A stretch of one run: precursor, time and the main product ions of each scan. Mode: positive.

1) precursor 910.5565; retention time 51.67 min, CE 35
609.9557	88
756.4471	89
816.0374	100

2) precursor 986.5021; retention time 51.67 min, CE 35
526.7416	9
541.6387	12
660.1534	4
669.4326	23
754.9110	42
791.9631	18
826.3352	25
863.8832	91
870.0220	40
873.7433	41
937.3145	64
938.3770	55
939.7719	11
965.6968	100

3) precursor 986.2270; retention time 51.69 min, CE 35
357.8232	21
725.1816	20
792.5339	10
965.7463	100
968.2142	4
970.5275	50
972.9562	11
978.5706	4

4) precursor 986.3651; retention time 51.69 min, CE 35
354.3914	24
687.8116	31
731.0577	100
928.8428	37
937.7905	27
938.7484	79
961.9175	43

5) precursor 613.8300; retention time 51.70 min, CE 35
223.0671	38
357.9075	16
427.2805	84
517.1923	76
595.5060	100

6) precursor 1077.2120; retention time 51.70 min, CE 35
726.9308	92
778.4116	100
1059.3228	93

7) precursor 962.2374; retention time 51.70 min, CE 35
788.2408	50
864.6572	67
877.5408	76
924.0568	68
926.6902	57
936.6714	29
943.9384	100
944.6443	37

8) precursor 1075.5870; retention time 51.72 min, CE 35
664.3719	100

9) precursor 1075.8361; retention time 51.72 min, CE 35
547.9886	36
586.1832	14
605.3256	32
699.4551	19
857.5586	100
1056.8826	23
1066.3219	15

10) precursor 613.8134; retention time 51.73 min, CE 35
465.0353	18
472.8367	55
532.0671	31
537.4809	100
571.5637	21
577.1850	33
578.8748	31
595.9848	37

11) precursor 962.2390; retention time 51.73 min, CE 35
816.3145	25
879.1304	20
895.0007	100
947.8711	64

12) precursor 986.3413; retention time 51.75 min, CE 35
495.1503	16
653.7769	63
742.7657	16
748.1214	75
825.9951	100
898.8994	40
940.1196	19
942.6814	9
956.7771	12
966.3284	65
967.7516	68
969.5134	24
970.8672	30
974.6274	71

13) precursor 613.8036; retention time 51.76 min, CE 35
397.2709	100
415.2686	9
463.3488	9
529.0898	32
560.9334	18
567.4713	48
568.1347	17
576.7047	12
589.5730	14
596.0676	69

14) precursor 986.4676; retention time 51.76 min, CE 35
326.3772	13
472.4695	12
622.4484	11
719.8718	9
731.2454	23
743.6777	15
754.4555	34
787.4263	9
792.2457	41
811.7810	10
853.5059	10
865.8682	14
866.4961	14
870.1406	19
881.7444	75
951.5146	25
965.8354	100
967.6270	36

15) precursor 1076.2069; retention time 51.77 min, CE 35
665.9114	43
698.3016	100
725.6888	13

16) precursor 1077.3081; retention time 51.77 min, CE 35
675.5199	100
984.8497	28

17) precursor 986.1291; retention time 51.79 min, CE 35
548.0203	31
576.7625	41
648.0712	79
687.9484	8
864.3838	100
909.6027	7
944.9835	32
949.2561	18
961.5801	84

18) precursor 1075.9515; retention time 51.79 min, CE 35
658.5049	37
852.5291	29
896.9574	100

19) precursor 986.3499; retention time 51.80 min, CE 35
781.5021	13
826.4846	68
857.2192	31
900.2341	68
956.5947	100

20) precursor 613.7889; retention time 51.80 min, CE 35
349.0633	37
429.8553	50
441.3642	21
443.0338	11
454.8819	21
469.2844	29
493.2057	63
545.5214	58
585.3849	13
596.0396	27
597.1658	22
602.6359	100

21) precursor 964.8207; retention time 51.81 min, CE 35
579.7435	11
580.6320	4
848.4398	14
904.3937	9
909.4944	14
928.5494	31
935.0411	26
946.1580	19
949.9846	100

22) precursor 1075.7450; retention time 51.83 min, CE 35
401.9859	24
724.3894	23
947.4467	100
968.6344	38

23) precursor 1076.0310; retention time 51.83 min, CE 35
352.9904	4
780.3372	15
1056.3667	100
1059.8004	9

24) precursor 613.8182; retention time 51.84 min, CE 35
363.2081	78
473.2984	42
477.2833	26
516.1541	28
519.4012	19
559.3657	22
568.0416	19
605.0357	100

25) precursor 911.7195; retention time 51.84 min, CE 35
787.9828	47
892.6093	15
894.4615	100

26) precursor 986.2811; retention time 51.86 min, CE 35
489.3602	16
567.4539	20
624.5367	19
654.3916	43
682.2608	29
744.2766	33
754.3032	44
780.3123	71
783.6553	29
787.9756	21
858.3289	22
859.8826	27
897.3019	32
915.7781	23
945.6658	66
963.1251	70
964.6226	100
965.4578	63

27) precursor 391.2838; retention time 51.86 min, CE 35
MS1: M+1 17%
147.1506	20
149.0420	100
149.9271	42
166.9585	47
213.0742	21
269.0062	10
279.1786	17
279.9240	90
293.1407	21
297.1766	12
314.6796	21
328.8827	11
343.1703	13
347.1789	22
356.8500	17
358.0385	11
374.0853	27
375.1614	39

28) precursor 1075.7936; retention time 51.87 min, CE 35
368.3033	100
771.7569	31
835.6714	23
935.9156	34
1037.3816	34
1066.2266	16

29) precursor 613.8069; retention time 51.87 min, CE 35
399.7664	45
413.2981	82
577.9039	42
595.0571	100

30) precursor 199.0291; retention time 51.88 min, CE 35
82.9386	16
92.8987	9
97.0315	12
111.0461	12
113.9599	12
120.9632	13
134.9388	8
138.9709	10
157.9592	100
163.1709	23
181.1239	57

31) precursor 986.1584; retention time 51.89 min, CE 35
548.0792	43
730.8864	28
733.0886	25
743.3536	12
766.5473	53
848.6088	51
855.5646	24
878.5671	66
895.0552	100
912.3729	9
922.6804	15
941.4381	9
954.3212	31
969.4994	15

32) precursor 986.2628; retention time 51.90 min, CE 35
634.9357	61
732.1240	77
742.6232	56
945.3862	100

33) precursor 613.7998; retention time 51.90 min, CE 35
416.3795	100
499.0559	19

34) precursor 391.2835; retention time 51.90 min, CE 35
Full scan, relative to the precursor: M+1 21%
148.9319	100
166.9706	26
260.7144	17
269.2437	19
279.9193	40
314.6858	15
327.2141	8
357.3458	10
360.1413	28
369.4558	58
374.2589	11
375.1169	36

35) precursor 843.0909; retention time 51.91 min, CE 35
434.3690	52
510.1155	18
530.8603	17
806.7241	43
814.8311	48
819.8886	100

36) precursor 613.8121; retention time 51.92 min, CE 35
439.3378	81
455.2732	100
556.1645	24
571.6954	51

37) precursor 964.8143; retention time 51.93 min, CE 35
940.8765	6
945.1234	100
946.5373	7
955.4167	16

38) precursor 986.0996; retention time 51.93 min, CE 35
310.9250	23
441.3061	9
449.3482	12
511.5499	30
875.3495	30
915.3314	40
942.6094	100
963.0590	95
965.7648	11
967.9008	16
969.0117	84
972.3737	59

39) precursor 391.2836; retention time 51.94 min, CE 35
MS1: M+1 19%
149.0472	68
150.0922	57
167.1214	47
168.0104	18
169.1056	38
216.8890	18
263.8957	15
278.8504	100
311.7662	13
348.1457	26
356.9681	9
360.9147	32
362.8526	21
374.9601	82

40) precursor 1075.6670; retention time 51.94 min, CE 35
806.1523	100

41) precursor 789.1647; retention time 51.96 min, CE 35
328.1176	9
602.2155	24
771.3578	100

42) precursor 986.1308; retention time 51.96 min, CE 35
791.8710	23
921.6371	15
930.0687	42
966.1945	100

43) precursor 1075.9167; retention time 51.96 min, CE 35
507.4852	73
1058.6873	100

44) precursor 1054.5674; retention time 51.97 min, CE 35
287.9945	17
324.8315	27
730.9914	14
1036.1494	100
1038.9519	16

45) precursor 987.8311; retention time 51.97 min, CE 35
303.1838	12
434.0458	36
668.6569	27
742.5406	12
769.4419	7
826.7318	20
898.5040	38
915.9720	15
921.4890	6
968.5610	24
973.5316	100

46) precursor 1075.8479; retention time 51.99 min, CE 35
575.7255	100

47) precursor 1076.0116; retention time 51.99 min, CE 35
341.7523	52
671.4559	100
902.9587	100
915.6273	94

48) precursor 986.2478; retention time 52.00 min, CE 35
421.4208	11
479.1185	40
719.6887	12
809.9515	23
857.3562	66
964.5809	100
969.5767	33
973.1763	37

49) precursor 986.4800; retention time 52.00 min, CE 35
694.5237	20
941.0044	100

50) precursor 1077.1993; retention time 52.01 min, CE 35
556.0675	22
635.5667	31
1017.4015	100

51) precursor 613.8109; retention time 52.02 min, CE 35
327.7517	20
332.2062	22
427.8550	35
516.0432	22
557.1511	69
567.4547	95
577.4211	100
599.6297	29

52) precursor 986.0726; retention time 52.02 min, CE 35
463.8953	28
941.8291	100

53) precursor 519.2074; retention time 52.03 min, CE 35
209.1516	100
363.0614	13
382.3073	20
415.8979	16
501.3810	34

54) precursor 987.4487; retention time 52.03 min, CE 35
742.5903	29
755.4291	100

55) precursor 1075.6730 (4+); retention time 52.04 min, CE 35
1877.1716	26
1899.8302	74
1902.4479	68
1926.8973	22
1948.1028	43
1950.6267	23
1952.4508	23
1954.2023	100
1965.6687	43
1966.4978	21
1979.5197	34
1983.0958	37
1987.6437	68
1991.7400	24
1995.9235	100
1997.0184	33
1997.6461	91
1999.5359	35

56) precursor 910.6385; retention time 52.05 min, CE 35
563.4386	42
744.0060	100

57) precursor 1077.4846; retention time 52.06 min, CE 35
1024.1487	71
1025.4326	31
1041.1111	66
1058.9755	100

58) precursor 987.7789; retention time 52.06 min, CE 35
658.2185	100

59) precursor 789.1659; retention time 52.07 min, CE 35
468.9733	100

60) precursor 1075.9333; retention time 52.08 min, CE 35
421.5977	36
982.7185	100
1021.5944	18

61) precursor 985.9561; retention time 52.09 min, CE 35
358.0381	23
843.7114	100
967.5901	86

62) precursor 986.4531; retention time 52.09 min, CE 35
361.9033	14
524.5292	9
884.1833	64
939.7369	81
969.5549	100
972.5187	31

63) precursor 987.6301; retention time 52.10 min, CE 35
358.3853	10
525.1238	13
626.2153	24
652.7272	23
711.4011	8
742.3647	29
921.6801	8
926.2031	9
946.2888	26
970.7400	100

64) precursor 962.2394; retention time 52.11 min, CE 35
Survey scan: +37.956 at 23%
757.2621	100

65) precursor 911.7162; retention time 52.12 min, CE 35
338.2290	41
875.8217	55
892.7856	100

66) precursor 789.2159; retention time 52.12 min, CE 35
654.5217	100
745.2974	94
747.8775	38
760.6421	57

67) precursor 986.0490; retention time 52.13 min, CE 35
732.4685	5
883.7527	10
898.8467	16
932.5383	18
939.9359	100
940.6139	20
945.3542	14
946.7394	16
958.8805	4
959.7253	6
968.0400	17

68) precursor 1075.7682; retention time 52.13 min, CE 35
574.6656	100

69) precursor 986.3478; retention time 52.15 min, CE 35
742.1606	17
760.5712	32
922.1046	100
930.0842	51
931.7548	41

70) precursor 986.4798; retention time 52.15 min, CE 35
376.3988	17
512.2745	5
594.1158	11
682.8024	48
741.6313	32
849.9139	17
924.2908	11
942.6713	25
944.9531	35
956.4642	100
968.6626	27

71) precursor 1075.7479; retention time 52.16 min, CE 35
499.7360	100

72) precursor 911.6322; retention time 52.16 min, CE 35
864.9480	100
891.0480	50
910.0787	71

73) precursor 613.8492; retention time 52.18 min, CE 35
455.3110	39
531.5941	31
543.8404	100
578.1880	25
596.3795	31

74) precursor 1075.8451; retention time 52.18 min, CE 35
653.5652	100
742.4645	90
775.5612	90
898.5657	48

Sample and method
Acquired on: LTQ-FT (Thermo Fisher Scientific)
This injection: blank or medium control
Dataset: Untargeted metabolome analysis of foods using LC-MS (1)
